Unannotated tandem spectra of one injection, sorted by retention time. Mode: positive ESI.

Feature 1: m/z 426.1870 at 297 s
major | 112.1098,114.0942,116.0792,120.0882,126.1010,149.0199,157.0436,157.0513,190.0900,207.0672,209.1655,230.9972,236.1028,251.1727,253.1422,259.1583,265.0674,281.1455,327.2801,344.0979,344.1219,344.1642,345.1540,386.2070,408.1664,409.1714,410.1588,410.2833

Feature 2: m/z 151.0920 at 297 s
major | 69.0425,69.0510,108.0571,110.0611
moderate | 58.0695,77.0348,77.0482,81.0689,99.0267,102.0459,103.0516,106.0655,109.0866,115.0421,116.0630,123.0822,124.0047,124.9710,134.1049,135.0773,136.0679

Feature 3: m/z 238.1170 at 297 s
major | 79.0585,86.0553,91.0610,93.0383,96.0442,96.0509,105.0676,107.0490,110.0594,120.0831,123.0373,126.0676,131.0845,136.0815,137.1159,149.0254,156.0645,156.0884,156.1263,161.0295,164.0170,182.1008,195.0629,210.1236,210.1349,221.0979,222.1351,224.1465

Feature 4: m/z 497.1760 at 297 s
major | 349.1838
minor | 350.1886

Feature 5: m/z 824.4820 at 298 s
major | 133.0876,807.4579,824.4820
moderate | 177.1125,808.4600,808.4850,808.5108
minor | 89.0604,89.0674,99.0494,137.0633,172.0819,177.1223,221.1315,221.1439,243.1181,251.1129,261.1332,283.1725,287.1532,305.1588,393.2145,421.1152,437.2537,525.3000,807.2209,809.4592,816.4427

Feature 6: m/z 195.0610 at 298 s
major | 92.0508
moderate | 65.0374,92.0420,107.0882,113.9648,127.0082,135.0836,136.0532,140.0469,147.0528,167.0612,167.0712,180.0835,181.0888
minor | 72.9369,77.0420,81.0689,90.0400,125.0710,133.0513,149.0950,152.0619,154.8700,165.0675,166.0670,167.0820,179.0952,180.0762

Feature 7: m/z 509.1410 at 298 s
major | 112.1167,215.0557,237.0775,405.1257
moderate | 141.1311,193.0506,207.0666,231.0659,237.0908,238.0801,241.0500,273.0923,285.0593,317.0983,335.1115,353.0333,389.1079,411.1967,412.2693,422.2648,427.1547,428.1488,451.1329,463.1612,466.2798,467.1442,472.7064,492.1556

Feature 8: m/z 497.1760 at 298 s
major | 349.1829
minor | 350.1886

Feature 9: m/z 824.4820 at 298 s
major | 807.4579,808.4595,824.4915
moderate | 89.0611,133.0838,133.0901,177.1089,221.1423,427.1318,453.0518,525.3129,569.3231,751.4316,807.4948,808.4839,814.3935
minor | 131.0688,134.0893,195.1294,217.1160,393.2048,421.1021,427.1078,428.1520,594.2628,626.7974,781.2702,794.3177

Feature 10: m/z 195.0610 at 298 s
major | 77.0368,91.0567,92.0440,92.0516,93.0743,110.1088,116.0636,126.0947,141.0707,142.0824,165.0763,167.0796,176.0574,181.0823,181.0927
moderate | 65.0378,79.0588,96.0881,99.0399,113.9675,117.0712,140.0541,140.0670,152.0644,158.0738,165.0298,165.0666,193.0779

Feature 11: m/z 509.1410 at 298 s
major | 207.0665,215.0558,237.0768
moderate | 114.0963,193.0552,206.1231,238.0831,241.0407,265.1101,273.0849,273.0991,389.1016,408.1816,451.1346,492.2201
minor | 105.0314,133.0851,144.0777,169.1341,266.1347,304.0968,305.1003,328.1430,331.0722,332.1092,466.2995,468.1574,492.1906

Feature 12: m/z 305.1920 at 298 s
major | 123.0553,141.0665,205.1354,223.1447
minor | 95.0609,124.0603,141.0738,224.1471

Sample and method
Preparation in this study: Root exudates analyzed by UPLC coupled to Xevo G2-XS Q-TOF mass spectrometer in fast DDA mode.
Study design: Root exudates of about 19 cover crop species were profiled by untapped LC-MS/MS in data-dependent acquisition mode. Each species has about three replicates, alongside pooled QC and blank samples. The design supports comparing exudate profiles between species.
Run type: pooled QC
Data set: CoverCrop RootExudates LCMS/MS DDA
